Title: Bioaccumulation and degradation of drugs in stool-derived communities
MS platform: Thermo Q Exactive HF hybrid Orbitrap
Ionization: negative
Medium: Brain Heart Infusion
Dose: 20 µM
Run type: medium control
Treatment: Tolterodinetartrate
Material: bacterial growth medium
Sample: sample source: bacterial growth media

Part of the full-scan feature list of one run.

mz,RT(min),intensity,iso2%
417.163,2.83,1.2e6,-
193.035,2.83,7.8e5,-
602.196,2.83,4.4e5,-
289.068,2.83,4.1e5,-
676.307,2.83,3.4e5,-
205.976,2.83,3.3e5,-
104.032,2.83,2.7e5,-
543.243,2.83,2.5e5,-
415.184,2.83,2.0e5,-
333.093,2.83,1.7e5,-
296.089,2.83,1.5e5,-
199.072,2.83,1.4e5,-
318.131,2.84,1.2e6,-
174.088,2.84,1.1e6,-
202.083,2.84,7.4e5,-
456.210,2.84,6.4e5,-
343.210,2.84,6.1e5,-
361.102,2.84,5.6e5,-
337.126,2.84,4.0e5,-
274.105,2.84,3.3e5,-
98.024,2.84,2.7e5,-
393.152,2.84,9.4e5,-
308.099,2.84,5.5e5,-
324.168,2.84,3.7e5,-
574.213,2.84,2.4e5,-
180.059,2.84,2.0e5,-
171.006,2.85,8.8e5,-
293.049,2.85,5.5e5,-
215.033,2.85,2.8e5,-
343.235,2.85,1.7e5,-
523.325,2.86,1.1e6,-
315.204,2.86,1.1e6,-
210.991,2.86,1.0e6,-
511.097,2.86,4.0e5,-
385.173,2.86,3.6e5,-
235.076,2.86,3.6e5,-
559.199,2.86,3.4e5,-
701.274,2.86,3.1e5,-
513.123,2.86,2.8e5,-
499.180,2.86,2.6e5,-
377.086,2.87,1.3e6,-
547.227,2.87,1.3e6,-
545.184,2.87,7.6e5,-
228.064,2.87,7.5e5,-
722.301,2.87,7.2e5,-
276.120,2.87,6.1e5,-
96.778,2.87,5.9e5,-
415.231,2.87,5.5e5,-
250.093,2.87,4.9e5,-
329.220,2.87,4.8e5,-
96.780,2.87,4.6e5,-
373.192,2.87,4.5e5,-
379.083,2.87,4.0e5,-
473.163,2.87,3.9e5,-
401.168,2.87,3.6e5,-
166.062,2.87,3.4e5,-
601.212,2.87,3.3e5,-
373.221,2.87,2.9e5,-
358.174,2.87,2.8e5,-
557.259,2.87,2.6e5,-
168.042,2.87,2.6e5,-
122.072,2.87,2.5e5,-
396.189,2.87,2.4e5,-
537.167,2.87,2.4e5,-
304.145,2.87,2.1e5,-
533.137,2.87,2.1e5,-
416.252,2.87,2.0e5,-
382.173,2.87,2.0e5,-
129.936,2.87,1.8e5,-
412.257,2.87,1.6e5,-
518.211,2.87,1.5e5,-
475.131,2.87,1.4e5,-
589.211,2.87,1.1e6,-
558.216,2.87,8.4e5,-
354.178,2.87,7.2e5,-
431.104,2.87,7.1e5,-
459.045,2.87,5.2e5,-
598.285,2.87,5.0e5,-
414.200,2.87,3.9e5,-
167.997,2.87,3.1e5,-
543.690,2.87,2.5e5,-
311.038,2.87,1.9e5,-
786.346,2.87,1.4e5,-
580.251,2.87,1.4e5,-
453.211,2.87,1.3e5,-
433.194,2.88,8.0e5,-
419.179,2.88,3.8e5,-
173.926,2.88,2.9e5,-
395.131,2.88,2.1e5,-
487.216,2.88,1.7e5,-
422.178,2.88,1.5e5,-
272.173,2.89,1.4e6,-
323.029,2.89,7.8e5,-
304.115,2.89,6.4e5,-
473.091,2.89,4.4e5,-
178.072,2.89,3.9e5,-
460.206,2.89,3.7e5,-
544.226,2.89,3.6e5,-
329.147,2.89,3.1e5,-
343.162,2.89,2.4e5,-
447.173,2.89,2.3e5,-
587.269,2.89,2.2e5,-
348.141,2.89,2.0e5,-
420.236,2.89,1.9e5,-
375.152,2.89,1.6e5,-
190.973,2.89,1.3e6,-
253.131,2.89,6.9e5,-
246.109,2.89,6.8e5,-
677.339,2.89,4.6e5,-
303.060,2.89,4.1e5,-
206.066,2.89,2.9e5,-
405.071,2.89,2.5e5,-
329.194,2.89,2.1e5,-
362.023,2.89,1.8e5,-
232.083,2.89,1.2e5,-
161.056,2.90,8.5e5,-
115.003,2.90,8.4e5,-
114.019,2.90,5.6e5,-
537.063,2.90,4.3e5,-
236.023,2.90,3.1e5,-
301.044,2.90,3.0e5,-
415.124,2.90,3.0e5,-
133.027,2.90,2.8e5,-
279.018,2.90,2.3e5,-
543.243,2.90,2.2e5,-
166.965,2.90,1.9e5,-
198.991,2.90,1.9e5,-
310.152,2.90,1.7e5,-
336.168,2.90,1.7e5,-
191.070,2.91,1.3e6,-
202.083,2.91,6.2e5,-
443.632,2.91,4.5e5,-
308.162,2.91,4.5e5,-
185.056,2.91,3.9e5,-
373.065,2.91,3.8e5,-
264.147,2.91,3.4e5,-
371.157,2.91,3.1e5,-
370.150,2.91,2.5e5,-
85.028,2.91,1.8e5,-
322.045,2.91,1.4e6,-
483.294,2.91,1.1e6,-
303.131,2.91,8.5e5,-
342.143,2.91,8.3e5,-
158.925,2.91,4.9e5,-
197.895,2.91,4.3e5,-
257.125,2.91,4.2e5,-
257.114,2.91,4.0e5,-
559.237,2.91,4.0e5,-
420.022,2.91,3.9e5,-
581.271,2.91,3.9e5,-
488.878,2.91,3.8e5,-
178.940,2.91,3.4e5,-
301.188,2.91,3.3e5,-
294.928,2.91,3.3e5,-
331.055,2.91,2.9e5,-
178.884,2.91,2.7e5,-
204.015,2.91,2.4e5,-
262.105,2.91,2.3e5,-
73.230,2.91,1.9e5,-
277.033,2.91,1.9e5,-
617.243,2.91,1.7e5,-
71.013,2.91,1.7e5,-
124.040,2.91,1.5e5,-
73.232,2.91,1.5e5,-
229.012,2.91,1.4e5,-
164.956,2.92,3.9e5,-
401.108,2.92,3.5e5,-
88.987,2.92,3.3e5,-
376.136,2.92,3.1e5,-
272.089,2.92,2.9e5,-
412.113,2.92,2.8e5,-
112.936,2.92,2.6e5,-
399.165,2.92,2.3e5,-
251.115,2.92,2.3e5,-
238.003,2.92,2.1e5,-
358.066,2.92,2.1e5,-
401.216,2.92,1.9e5,-
314.906,2.92,1.9e5,-
96.701,2.92,1.9e5,-
97.238,2.92,1.8e5,-
176.019,2.92,1.7e5,-
87.008,2.93,6.9e5,-
460.028,2.93,6.7e5,-
210.962,2.93,3.8e5,-
372.082,2.93,2.5e5,-
216.928,2.93,2.2e5,-
332.110,2.93,1.5e5,-
369.058,2.93,8.6e5,-
467.035,2.93,7.6e5,-
383.059,2.93,6.5e5,-
300.049,2.93,5.8e5,-
330.071,2.93,2.8e5,-
218.067,2.93,1.3e5,-
274.105,2.94,1.1e6,-
543.171,2.94,7.1e5,-
328.174,2.94,5.4e5,-
433.158,2.94,4.8e5,-
404.131,2.94,3.6e5,-
307.115,2.94,2.5e5,-
297.083,2.94,2.5e5,-
248.077,2.94,1.7e5,-
445.193,2.95,1.4e6,-
393.222,2.95,1.4e6,-
188.067,2.95,1.4e6,-
174.101,2.95,1.4e6,-
246.073,2.95,1.3e6,-
259.105,2.95,1.1e6,-
266.088,2.95,1.0e6,-
156.077,2.95,8.9e5,-
619.305,2.95,7.3e5,-
268.055,2.95,7.2e5,-
155.059,2.95,6.9e5,-
180.148,2.95,6.3e5,-
444.246,2.95,6.0e5,-
673.269,2.95,5.8e5,-
236.077,2.95,5.3e5,-
420.174,2.95,5.2e5,-
521.328,2.95,4.4e5,-
61.987,2.95,3.6e5,-
387.152,2.95,3.3e5,-
673.318,2.95,3.3e5,-
293.099,2.95,3.0e5,-
206.067,2.95,2.2e5,-
137.035,2.95,1.9e5,-
368.158,2.95,1.4e5,-
108.056,2.95,1.3e5,-
242.151,2.96,9.7e5,-
292.115,2.96,9.1e5,-
345.214,2.96,8.0e5,-
567.334,2.96,7.3e5,-
195.051,2.96,6.1e5,-
472.205,2.96,5.3e5,-
239.115,2.96,5.0e5,-
93.045,2.96,4.5e5,-
376.102,2.96,4.4e5,-
531.279,2.96,3.5e5,-
317.110,2.96,3.4e5,-
331.126,2.96,3.2e5,-
430.231,2.96,3.1e5,-
110.072,2.96,2.9e5,-
351.141,2.96,2.9e5,-
165.040,2.96,2.9e5,-
379.136,2.96,2.7e5,-
441.210,2.96,2.2e5,-
135.029,2.96,2.0e5,-
132.923,2.96,1.5e5,-
473.273,2.96,1.3e5,-
373.209,2.96,1.4e6,-
243.062,2.96,1.2e6,-
211.083,2.96,1.2e6,-
190.072,2.96,9.9e5,-
388.147,2.96,9.7e5,-
325.162,2.96,9.1e5,-
68.995,2.96,8.6e5,-
171.041,2.96,7.9e5,-
290.099,2.96,7.4e5,-
406.220,2.96,7.2e5,-
162.040,2.96,6.9e5,-
289.116,2.96,6.0e5,-
153.148,2.96,5.8e5,-
359.194,2.96,5.2e5,-
280.104,2.96,4.8e5,-
362.121,2.96,4.7e5,-
358.210,2.96,4.7e5,-
361.137,2.96,4.7e5,-
423.163,2.96,4.3e5,-
189.051,2.96,4.3e5,-
505.179,2.96,4.3e5,-
460.242,2.96,4.3e5,-
146.095,2.96,3.9e5,-
367.136,2.96,3.4e5,-
402.236,2.96,3.3e5,-
276.084,2.96,3.3e5,-
340.163,2.96,3.2e5,-
372.225,2.96,3.1e5,-
420.235,2.96,3.1e5,-
326.147,2.96,3.1e5,-
296.136,2.96,2.9e5,-
305.018,2.96,2.8e5,-
391.148,2.96,2.7e5,-
485.200,2.96,2.4e5,-
388.220,2.96,2.4e5,-
432.246,2.96,2.2e5,-
367.173,2.96,1.7e5,-
432.174,2.96,1.6e5,-
375.152,2.96,1.5e5,-
394.147,2.96,1.4e5,-
177.059,2.96,1.4e5,-
378.152,2.96,1.4e5,-
386.241,2.96,1.3e5,-
215.067,2.97,1.1e6,-
116.928,2.97,1.1e6,-
287.173,2.97,7.9e5,-
337.125,2.97,7.4e5,-
115.920,2.97,7.2e5,-
460.224,2.97,6.8e5,-
100.933,2.97,6.0e5,-
320.110,2.97,5.5e5,-
347.121,2.97,4.1e5,-
492.294,2.97,4.1e5,-
245.089,2.97,3.8e5,-
382.173,2.97,3.4e5,-
357.104,2.97,3.2e5,-
318.094,2.97,2.9e5,-
317.183,2.97,2.8e5,-
403.147,2.97,2.3e5,-
444.174,2.97,2.0e5,-
429.247,2.97,2.0e5,-
349.137,2.97,1.9e5,-
479.200,2.97,1.9e5,-
419.142,2.97,1.6e5,-
180.059,2.97,1.6e5,-
428.227,2.97,1.6e5,-
217.083,2.97,1.5e5,-
531.206,2.97,1.5e5,-
418.158,2.97,1.4e5,-
517.263,2.97,1.2e5,-
501.268,2.97,1.2e5,-
283.105,2.98,1.3e6,-
497.102,2.98,5.0e5,-
365.120,2.98,3.3e5,-
395.131,2.98,2.3e5,-
199.001,2.98,1.5e5,-
447.137,2.98,1.5e5,-
377.131,2.98,1.4e5,-
445.242,2.98,1.3e5,-
314.055,2.98,1.3e5,-
491.163,2.98,1.0e6,-
282.121,2.98,1.0e6,-
348.105,2.98,6.9e5,-
519.158,2.98,3.5e5,-
316.115,2.98,2.4e5,-
312.131,2.98,1.8e5,-
814.795,2.98,1.7e5,-
306.094,2.98,1.5e5,-
293.049,2.98,1.5e5,-
171.006,2.98,1.4e5,-
294.083,2.99,1.0e6,-
245.125,2.99,8.4e5,-
274.152,2.99,6.8e5,-
229.046,2.99,4.3e5,-
217.119,2.99,3.3e5,-
462.185,2.99,3.2e5,-
532.238,2.99,2.7e5,-
242.078,2.99,2.3e5,-
490.179,2.99,2.0e5,-
520.750,2.99,1.9e5,-
201.051,3.00,5.4e5,-
345.178,3.00,4.7e5,-
87.008,3.00,3.8e5,-
404.142,3.00,3.7e5,-
224.067,3.00,3.1e5,-
191.009,3.00,3.0e5,-
660.809,3.00,3.0e5,-
191.011,3.00,2.8e5,-
704.239,3.00,1.6e5,-
681.178,3.00,1.6e5,-
538.706,3.00,1.4e5,-
540.172,3.00,1.4e5,-
487.252,3.00,1.2e5,-
230.126,3.01,6.9e5,-
317.147,3.01,4.7e5,-
374.132,3.01,3.5e5,-
521.739,3.01,2.8e5,-
304.526,3.01,2.4e5,-
610.060,3.01,1.8e5,-
414.284,3.01,1.7e5,-
336.042,3.01,1.6e5,-
473.091,3.01,1.3e5,-
335.157,3.01,7.2e5,-
302.147,3.01,6.8e5,10
268.105,3.01,3.8e5,-
303.168,3.01,2.5e5,-
161.093,3.01,2.5e5,-
361.045,3.01,2.5e5,-
359.169,3.01,2.2e5,-
386.277,3.01,1.8e5,-
228.063,3.01,1.6e5,-
269.089,3.02,6.7e5,-
273.157,3.02,6.0e5,-
324.529,3.02,5.4e5,-
203.103,3.02,3.5e5,-
652.344,3.02,2.6e5,-
513.124,3.02,1.7e5,-
487.211,3.02,1.6e5,-
616.295,3.02,1.5e5,-
191.006,3.02,1.4e5,-
650.066,3.02,1.4e5,-
301.163,3.03,6.4e5,-
260.136,3.03,5.3e5,-
288.132,3.03,4.5e5,-
395.241,3.03,4.5e5,-
287.147,3.03,2.4e5,-
370.137,3.03,1.4e5,-
477.148,3.03,1.4e5,-
569.684,3.03,1.3e5,-
403.183,3.03,1.2e5,-
259.141,3.04,8.3e5,-
333.059,3.04,7.1e5,-
589.280,3.04,2.4e5,-
